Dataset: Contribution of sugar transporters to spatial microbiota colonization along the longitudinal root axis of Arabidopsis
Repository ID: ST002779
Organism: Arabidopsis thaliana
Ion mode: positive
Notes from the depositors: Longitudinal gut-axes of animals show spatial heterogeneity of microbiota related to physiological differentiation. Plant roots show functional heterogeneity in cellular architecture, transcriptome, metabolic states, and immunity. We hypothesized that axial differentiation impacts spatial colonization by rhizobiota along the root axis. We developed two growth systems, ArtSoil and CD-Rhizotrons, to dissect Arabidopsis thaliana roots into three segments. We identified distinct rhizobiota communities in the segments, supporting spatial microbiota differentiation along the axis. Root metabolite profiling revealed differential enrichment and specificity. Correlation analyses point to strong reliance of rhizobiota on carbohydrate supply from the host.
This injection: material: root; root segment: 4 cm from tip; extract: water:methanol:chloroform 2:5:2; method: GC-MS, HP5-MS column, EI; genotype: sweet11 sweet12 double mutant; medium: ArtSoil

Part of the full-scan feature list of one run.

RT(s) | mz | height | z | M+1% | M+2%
419 | 113.0 | 7.0e3 | - | - | -
419 | 210.0 | 8.7e3 | - | - | -
419 | 171.0 | 8.2e3 | 1 | 12 | -
419 | 143.0 | 5.0e3 | - | - | -
419 | 109.0 | 4.5e3 | - | - | -
419 | 71.0 | 2.8e3 | - | - | -
419 | 99.0 | 2.4e3 | - | - | -
419 | 68.1 | 7.0e3 | - | - | -
419 | 212.1 | 6.4e3 | 1 | 21 | 5
419 | 156.0 | 4.7e3 | - | - | -
419 | 220.0 | 4.3e3 | - | - | -
419 | 114.0 | 3.5e3 | - | - | -
419 | 120.0 | 2.4e3 | - | - | -
419 | 195.0 | 2.3e3 | - | - | -
419 | 161.0 | 2.1e3 | - | - | -
419 | 196.0 | 1.7e3 | - | - | -
420 | 115.0 | 2.5e3 | - | - | -
420 | 167.0 | 1.8e3 | - | - | -
420 | 191.0 | 4.9e3 | - | - | -
420 | 177.0 | 1.5e3 | - | - | -
420 | 66.0 | 1.3e4 | - | - | -
420 | 133.0 | 9.8e3 | - | - | -
420 | 219.0 | 9.5e3 | - | - | -
420 | 175.0 | 5.6e3 | - | - | -
420 | 117.0 | 4.3e3 | - | - | -
420 | 102.0 | 3.6e3 | - | - | -
420 | 192.0 | 2.4e3 | - | - | -
420 | 116.0 | 1.7e3 | - | - | -
421 | 173.0 | 3.8e3 | 1 | 19 | -
421 | 145.0 | 3.2e3 | - | - | -
421 | 204.0 | 1.8e3 | - | - | -
422 | 129.0 | 1.5e3 | - | - | -
422 | 169.0 | 5.2e3 | - | - | -
422 | 125.0 | 7.6e3 | - | - | -
422 | 162.0 | 6.1e3 | 1 | 16 | -
422 | 332.0 | 4.6e3 | 1 | 23 | 18
422 | 95.0 | 3.0e3 | - | - | -
422 | 209.0 | 2.7e3 | - | - | -
422 | 227.0 | 2.5e3 | - | - | -
422 | 240.0 | 2.5e3 | 1 | 23 | 12
422 | 154.9 | 1.9e3 | - | - | -
422 | 221.1 | 1.2e4 | 1 | 20 | 16
422 | 205.0 | 1.0e4 | - | - | -
422 | 103.0 | 5.7e3 | - | - | -
422 | 206.0 | 2.7e3 | - | - | -
422 | 151.0 | 2.4e3 | - | - | -
422 | 278.1 | 1.9e3 | - | - | -
424 | 340.9 | 2.3e3 | 1 | 30 | 27
424 | 122.0 | 1.9e3 | - | - | -
424 | 150.0 | 5.8e3 | - | - | -
424 | 151.0 | 2.0e3 | - | - | -
427 | 151.0 | 8.8e3 | - | - | -
427 | 114.0 | 7.8e3 | - | - | -
427 | 129.0 | 5.5e3 | - | - | -
427 | 137.0 | 3.0e3 | - | - | -
428 | 85.1 | 1.1e4 | - | - | -
428 | 99.0 | 1.1e4 | - | - | -
428 | 189.0 | 9.8e3 | - | - | -
428 | 113.0 | 8.8e3 | - | - | -
428 | 165.0 | 5.9e3 | - | - | -
428 | 143.0 | 5.7e3 | - | - | -
428 | 84.0 | 3.8e3 | - | - | -
428 | 173.0 | 2.7e3 | - | - | -
428 | 127.9 | 2.4e3 | - | - | -
428 | 166.0 | 1.7e3 | - | - | -
428 | 233.1 | 1.9e3 | - | - | -
429 | 177.0 | 4.0e3 | - | - | -
429 | 281.0 | 4.3e3 | 1 | 26 | 22
429 | 154.0 | 2.9e3 | - | - | -
429 | 83.0 | 2.0e3 | - | - | -
429 | 81.0 | 1.1e4 | - | - | -
429 | 111.0 | 8.0e3 | - | - | -
429 | 249.0 | 2.7e3 | 1 | 29 | -
429 | 323.0 | 2.7e3 | - | - | -
429 | 193.0 | 2.4e3 | - | - | -
429 | 109.0 | 2.1e3 | - | - | -
429 | 170.0 | 1.8e3 | - | - | -
429 | 253.0 | 1.6e3 | 1 | 28 | 13
429 | 340.0 | 1.5e3 | - | - | -
429 | 339.0 | 3.8e3 | - | - | -
429 | 250.9 | 3.1e3 | - | - | -
429 | 264.9 | 1.7e3 | - | - | -
429 | 124.9 | 1.6e3 | - | - | -
429 | 325.0 | 1.6e3 | 1 | 33 | -
430 | 142.0 | 7.6e3 | - | - | -
430 | 113.1 | 6.0e3 | - | - | -
430 | 112.0 | 2.4e3 | - | - | -
430 | 98.0 | 2.6e3 | - | - | -
431 | 146.1 | 2.4e3 | - | - | -
432 | 101.0 | 7.0e3 | - | - | -
432 | 129.1 | 5.5e3 | - | - | -
432 | 116.0 | 4.4e3 | - | - | -
432 | 173.0 | 3.6e3 | - | - | -
432 | 160.0 | 2.6e3 | 1 | 21 | -
432 | 99.0 | 2.3e3 | - | - | -
432 | 145.0 | 1.5e3 | - | - | -
433 | 111.0 | 2.7e3 | - | - | -
434 | 146.0 | 2.1e3 | - | - | -
436 | 86.1 | 8.6e3 | - | - | -
436 | 146.1 | 2.6e3 | - | - | -
437 | 165.0 | 2.2e3 | - | - | -
437 | 267.0 | 1.2e4 | 1 | 29 | 19
437 | 152.0 | 3.7e3 | - | - | -
437 | 221.0 | 2.7e3 | - | - | -
438 | 71.0 | 2.0e3 | - | - | -
440 | 200.0 | 1.7e3 | - | - | -
441 | 116.0 | 2.2e3 | - | - | -
442 | 201.1 | 2.7e3 | 1 | 20 | -
442 | 146.0 | 1.8e3 | - | - | -
442 | 115.1 | 9.6e3 | - | - | -
442 | 249.0 | 2.7e3 | 1 | 23 | 15
442 | 114.0 | 2.4e3 | - | - | -
442 | 337.1 | 1.9e3 | 1 | 29 | 26
443 | 145.0 | 1.8e3 | - | - | -
443 | 95.0 | 1.6e3 | - | - | -
443 | 117.0 | 1.0e4 | - | - | -
443 | 132.0 | 5.1e3 | - | - | -
443 | 129.0 | 3.1e3 | - | - | -
444 | 128.0 | 1.8e3 | - | - | -
445 | 355.1 | 1.2e4 | 1 | 38 | 25
445 | 267.0 | 1.2e4 | 1 | 29 | 20
446 | 159.0 | 2.4e3 | - | - | -
446 | 216.1 | 9.1e3 | 1 | 24 | 13
446 | 188.1 | 8.5e3 | 1 | 20 | 12
446 | 114.0 | 4.4e3 | - | - | -
446 | 179.0 | 1.9e3 | - | - | -
446 | 231.1 | 1.8e3 | - | - | -
447 | 146.0 | 3.0e3 | - | - | -
447 | 101.9 | 1.7e3 | - | - | -
447 | 129.0 | 2.2e3 | - | - | -
447 | 241.9 | 1.6e3 | - | - | -
448 | 165.0 | 2.6e3 | 1 | 17 | 27
448 | 180.1 | 5.8e3 | 1 | 18 | 9
450 | 89.0 | 3.5e3 | - | - | -
451 | 87.0 | 1.8e3 | - | - | -
451 | 251.0 | 6.3e3 | 1 | 26 | 23
451 | 205.0 | 4.1e3 | - | - | -
451 | 192.9 | 3.7e3 | 1 | 22 | -
451 | 189.0 | 3.2e3 | - | - | -
451 | 191.0 | 8.2e3 | 1 | 17 | -
451 | 86.1 | 6.0e3 | - | - | -
451 | 117.0 | 5.0e3 | - | - | -
451 | 353.1 | 2.8e3 | - | - | -
451 | 279.0 | 2.4e3 | - | - | -
451 | 177.0 | 1.8e3 | - | - | -
451 | 247.0 | 1.6e3 | - | - | -
451 | 221.0 | 1.5e3 | 1 | 25 | -
451 | 202.9 | 1.5e3 | - | - | -
451 | 234.9 | 1.5e3 | 1 | 27 | -
451 | 187.1 | 5.0e3 | - | - | -
451 | 70.0 | 3.5e3 | - | - | -
452 | 355.0 | 6.7e3 | 1 | 37 | 28
453 | 124.1 | 2.4e3 | - | - | -
453 | 67.0 | 2.4e3 | - | - | -
453 | 137.0 | 1.5e3 | - | - | -
453 | 97.1 | 5.0e3 | - | - | -
453 | 68.1 | 3.6e3 | - | - | -
453 | 109.0 | 3.1e3 | - | - | -
453 | 82.0 | 2.5e3 | - | - | -
453 | 99.0 | 1.9e3 | - | - | -
453 | 95.0 | 1.8e3 | - | - | -
453 | 163.0 | 9.9e3 | 1 | 18 | 16
453 | 98.0 | 3.3e3 | - | - | -
453 | 119.0 | 1.9e3 | - | - | -
453 | 113.0 | 1.6e3 | - | - | -
454 | 163.1 | 9.9e3 | 1 | 18 | 16
454 | 133.0 | 8.1e3 | - | - | -
454 | 211.0 | 6.7e3 | 1 | 21 | 13
454 | 256.0 | 5.9e3 | 1 | 26 | 11
454 | 194.9 | 3.7e3 | 1 | 22 | 16
454 | 180.9 | 1.5e3 | - | - | -
455 | 166.0 | 2.9e3 | - | - | -
455 | 168.0 | 2.8e3 | - | - | -
456 | 151.0 | 3.6e3 | - | - | -
458 | 355.1 | 6.3e3 | 1 | 38 | 23
458 | 267.0 | 5.0e3 | 1 | 31 | 20
458 | 241.0 | 2.4e3 | 1 | 19 | -
458 | 187.0 | 1.9e3 | - | - | -
460 | 355.1 | 5.8e3 | 1 | 35 | -
460 | 88.0 | 1.9e3 | - | - | -
460 | 103.0 | 6.4e3 | - | - | -
460 | 102.0 | 6.0e3 | - | - | -
460 | 146.1 | 5.9e3 | - | - | -
460 | 191.1 | 5.4e3 | 1 | 21 | 21
460 | 86.1 | 5.0e3 | - | - | -
460 | 104.0 | 3.7e3 | - | - | -
460 | 100.0 | 3.1e3 | - | - | -
460 | 99.0 | 2.8e3 | - | - | -
460 | 162.0 | 2.4e3 | - | - | -
460 | 105.0 | 2.1e3 | - | - | -
461 | 119.0 | 4.7e3 | - | - | -
461 | 101.0 | 2.4e3 | - | - | -
461 | 116.0 | 2.2e3 | - | - | -
461 | 171.0 | 2.9e3 | - | - | -
461 | 253.0 | 7.1e3 | 1 | 22 | 14
461 | 225.0 | 2.8e3 | 1 | 25 | -
461 | 237.0 | 2.7e3 | 1 | 18 | 15
461 | 226.9 | 2.4e3 | 1 | 17 | -
462 | 139.9 | 1.8e3 | - | - | -
462 | 126.0 | 8.0e3 | - | - | -
462 | 139.0 | 4.4e3 | - | - | -
463 | 216.0 | 1.8e3 | - | - | -
463 | 188.0 | 1.8e3 | - | - | -
464 | 128.0 | 1.9e3 | - | - | -
464 | 71.0 | 2.1e3 | - | - | -
464 | 85.0 | 1.6e3 | - | - | -
465 | 159.0 | 2.3e3 | - | - | -
467 | 145.0 | 1.7e3 | - | - | -
467 | 143.0 | 3.9e3 | - | - | -
467 | 176.0 | 1.6e3 | - | - | -
467 | 201.0 | 1.5e3 | 1 | 19 | -
468 | 70.0 | 3.3e3 | - | - | -
468 | 181.0 | 6.2e3 | 1 | 13 | -
468 | 82.0 | 1.7e3 | - | - | -
469 | 112.1 | 7.8e3 | - | - | -
469 | 169.0 | 3.2e3 | 1 | 19 | -
471 | 89.0 | 1.8e3 | - | - | -
475 | 109.0 | 1.9e3 | - | - | -
475 | 72.1 | 9.9e3 | - | - | -
475 | 118.0 | 5.7e3 | - | - | -
475 | 91.0 | 4.8e3 | - | - | -
475 | 63.0 | 3.4e3 | - | - | -
475 | 88.0 | 2.9e3 | - | - | -
475 | 86.0 | 2.2e3 | - | - | -
475 | 195.0 | 1.9e3 | - | - | -
475 | 200.0 | 1.7e3 | - | - | -
475 | 121.0 | 1.6e3 | - | - | -
475 | 285.1 | 1.1e4 | 1 | 18 | 5
475 | 116.0 | 4.6e3 | - | - | -
475 | 108.0 | 4.1e3 | - | - | -
475 | 143.0 | 3.2e3 | - | - | -
475 | 198.0 | 2.3e3 | - | - | -
475 | 232.0 | 1.6e3 | - | - | -
476 | 215.1 | 8.2e3 | 1 | 17 | 9
476 | 132.0 | 5.9e3 | - | - | -
476 | 83.0 | 3.1e3 | - | - | -
476 | 145.0 | 1.7e3 | - | - | -
478 | 249.0 | 8.6e3 | 1 | 29 | -
478 | 251.0 | 3.3e3 | 1 | 24 | -
478 | 192.9 | 2.5e3 | 1 | 21 | 17
478 | 373.1 | 1.7e3 | - | - | -
478 | 265.0 | 1.3e4 | 1 | 30 | 28
478 | 117.0 | 1.2e4 | - | - | -
478 | 191.0 | 5.5e3 | 1 | 20 | -
478 | 205.0 | 2.1e3 | - | - | -
478 | 188.9 | 1.8e3 | - | - | -
478 | 353.0 | 1.6e3 | 1 | 39 | -
478 | 156.0 | 9.7e3 | 1 | 16 | 7
479 | 100.0 | 3.1e3 | - | - | -
479 | 128.0 | 1.9e3 | - | - | -
482 | 170.0 | 4.7e3 | - | - | -
482 | 138.9 | 1.6e3 | - | - | -
482 | 193.1 | 4.7e3 | 1 | 18 | 9
482 | 87.0 | 2.0e3 | - | - | -
484 | 221.1 | 3.3e3 | 1 | 25 | 20
484 | 191.0 | 2.5e3 | - | - | -
485 | 169.0 | 1.3e4 | 1 | 13 | 8
485 | 97.0 | 1.8e3 | - | - | -
485 | 98.1 | 1.5e3 | - | - | -
485 | 227.0 | 5.2e3 | - | - | -
485 | 217.0 | 2.7e3 | 1 | 23 | -
486 | 270.0 | 1.8e3 | - | - | -
486 | 211.0 | 9.6e3 | 1 | 19 | 11
486 | 255.0 | 3.2e3 | 1 | 26 | -
489 | 322.0 | 1.8e3 | - | - | -
489 | 180.0 | 5.5e3 | - | - | -
489 | 379.0 | 3.4e3 | 1 | 18 | -
489 | 176.9 | 1.5e3 | - | - | -
490 | 249.0 | 1.0e4 | 1 | 26 | -
490 | 133.0 | 6.7e3 | - | - | -
490 | 266.0 | 5.0e3 | - | - | -
490 | 117.0 | 4.6e3 | - | - | -
490 | 193.0 | 3.1e3 | 1 | 22 | -
490 | 353.0 | 2.0e3 | - | - | -
490 | 192.0 | 2.0e3 | - | - | -
490 | 119.0 | 1.6e3 | - | - | -
490 | 114.9 | 1.6e3 | - | - | -
490 | 267.0 | 4.4e3 | 1 | 25 | 15
490 | 251.0 | 3.7e3 | 1 | 25 | -
490 | 205.0 | 3.0e3 | - | - | -
490 | 87.0 | 2.8e3 | - | - | -
490 | 132.0 | 2.5e3 | - | - | -
490 | 204.1 | 1.7e3 | - | - | -
490 | 99.0 | 7.7e3 | - | - | -
490 | 100.0 | 3.8e3 | - | - | -
490 | 186.1 | 2.8e3 | - | - | -
490 | 64.0 | 1.6e3 | - | - | -
490 | 155.0 | 1.6e3 | - | - | -
490 | 186.0 | 3.2e3 | 1 | 23 | -
492 | 96.0 | 2.1e3 | - | - | -
492 | 85.0 | 1.7e3 | - | - | -
493 | 221.1 | 9.2e3 | 1 | 25 | 20
496 | 248.0 | 2.8e3 | - | - | -
496 | 103.0 | 1.0e4 | 1 | 13 | -
496 | 66.0 | 6.7e3 | - | - | -
496 | 101.0 | 6.4e3 | - | - | -
496 | 191.0 | 4.6e3 | 1 | 18 | -
496 | 88.0 | 3.3e3 | - | - | -
496 | 145.1 | 2.3e3 | - | - | -
497 | 87.0 | 1.8e3 | - | - | -
497 | 100.1 | 4.6e3 | - | - | -
497 | 89.0 | 2.9e3 | - | - | -
497 | 115.0 | 2.8e3 | - | - | -
497 | 205.0 | 1.7e3 | - | - | -
497 | 127.9 | 1.5e3 | - | - | -
497 | 95.0 | 1.8e3 | - | - | -
497 | 201.1 | 1.7e3 | - | - | -
499 | 194.0 | 6.3e3 | - | - | -
499 | 228.0 | 2.3e3 | - | - | -
499 | 89.7 | 2.1e3 | - | - | -
499 | 195.0 | 1.7e3 | - | - | -
499 | 193.0 | 1.7e3 | - | - | -
500 | 336.0 | 1.1e4 | 1 | 19 | 12
500 | 241.0 | 5.3e3 | - | - | -
500 | 227.0 | 3.1e3 | - | - | -
500 | 210.9 | 2.6e3 | 1 | 19 | 11
500 | 242.1 | 2.5e3 | - | - | -
500 | 225.0 | 1.9e3 | 1 | 26 | -
502 | 117.0 | 4.1e3 | - | - | -
502 | 144.0 | 1.5e3 | - | - | -
502 | 217.0 | 4.2e3 | 1 | 20 | 14
504 | 326.9 | 1.5e3 | 1 | 31 | 23
505 | 209.0 | 1.5e3 | - | - | -
505 | 175.1 | 6.7e3 | 1 | 18 | -
506 | 190.0 | 2.1e3 | - | - | -
506 | 113.0 | 1.9e3 | - | - | -
506 | 100.0 | 1.9e3 | - | - | -
507 | 116.0 | 7.2e3 | - | - | -
507 | 144.0 | 1.6e3 | - | - | -
507 | 159.0 | 1.6e3 | - | - | -
507 | 132.0 | 1.1e4 | - | - | -
507 | 129.0 | 6.8e3 | - | - | -
507 | 67.0 | 2.4e3 | - | - | -
507 | 157.0 | 2.2e3 | - | - | -
507 | 109.0 | 1.9e3 | - | - | -
508 | 145.0 | 4.5e3 | - | - | -
508 | 61.0 | 2.3e3 | - | - | -
509 | 228.0 | 8.9e3 | - | - | -
509 | 229.0 | 5.7e3 | - | - | -
509 | 352.1 | 2.4e3 | - | - | -
509 | 207.9 | 2.1e3 | - | - | -
509 | 88.0 | 2.1e3 | - | - | -
509 | 314.0 | 5.8e3 | 1 | 26 | 16
509 | 406.1 | 5.5e3 | 1 | 37 | 11
509 | 230.0 | 1.9e3 | - | - | -
509 | 98.1 | 2.9e3 | - | - | -
509 | 125.0 | 2.1e3 | - | - | -
510 | 70.0 | 2.8e3 | - | - | -
510 | 211.1 | 2.6e3 | 1 | 22 | -
510 | 115.0 | 2.3e3 | - | - | -
510 | 171.1 | 3.4e3 | 1 | 21 | -
511 | 103.0 | 3.8e3 | - | - | -
511 | 186.0 | 2.8e3 | 1 | 23 | 9
514 | 117.0 | 2.9e3 | - | - | -
514 | 146.1 | 1.8e3 | - | - | -
514 | 86.0 | 1.4e4 | - | - | -
514 | 133.0 | 7.0e3 | - | - | -
514 | 262.1 | 4.8e3 | 1 | 28 | 17
514 | 114.0 | 2.7e3 | - | - | -
514 | 87.0 | 2.4e3 | - | - | -
514 | 188.0 | 1.6e3 | - | - | -
514 | 172.0 | 2.2e3 | - | - | -
514 | 189.1 | 2.1e3 | - | - | -
515 | 259.0 | 4.1e3 | 1 | 20 | 23
515 | 143.9 | 1.8e3 | - | - | -
515 | 89.0 | 1.6e3 | - | - | -
515 | 128.0 | 2.5e3 | - | - | -
515 | 180.0 | 2.6e3 | - | - | -
515 | 182.0 | 1.8e3 | - | - | -
517 | 201.1 | 2.5e3 | 1 | 22 | -
517 | 158.1 | 1.4e4 | - | - | -
518 | 128.1 | 3.5e3 | - | - | -
518 | 156.1 | 4.0e3 | - | - | -
518 | 97.0 | 2.0e3 | - | - | -
519 | 173.1 | 4.9e3 | - | - | -
519 | 98.0 | 1.8e3 | - | - | -
519 | 155.0 | 1.5e3 | - | - | -
519 | 87.0 | 1.3e4 | - | - | -
519 | 204.1 | 1.1e4 | - | - | -
519 | 129.0 | 9.4e3 | - | - | -
519 | 219.1 | 7.2e3 | - | - | -
519 | 126.0 | 5.7e3 | - | - | -
519 | 217.1 | 4.2e3 | - | - | -
519 | 84.0 | 3.6e3 | - | - | -
519 | 293.1 | 3.0e3 | - | - | -
519 | 220.1 | 2.9e3 | - | - | -
519 | 92.0 | 2.1e3 | - | - | -
519 | 61.0 | 1.2e4 | 1 | 8 | -
519 | 89.0 | 9.0e3 | - | - | -
519 | 203.0 | 9.0e3 | - | - | -
519 | 116.0 | 8.9e3 | - | - | -
519 | 104.0 | 8.7e3 | - | - | -
519 | 85.1 | 8.7e3 | - | - | -
519 | 101.0 | 5.9e3 | - | - | -
519 | 70.0 | 5.9e3 | - | - | -
519 | 113.0 | 5.6e3 | - | - | -
519 | 91.0 | 5.3e3 | - | - | -
519 | 102.0 | 4.1e3 | - | - | -
519 | 106.0 | 4.0e3 | - | - | -
519 | 163.9 | 3.5e3 | - | - | -
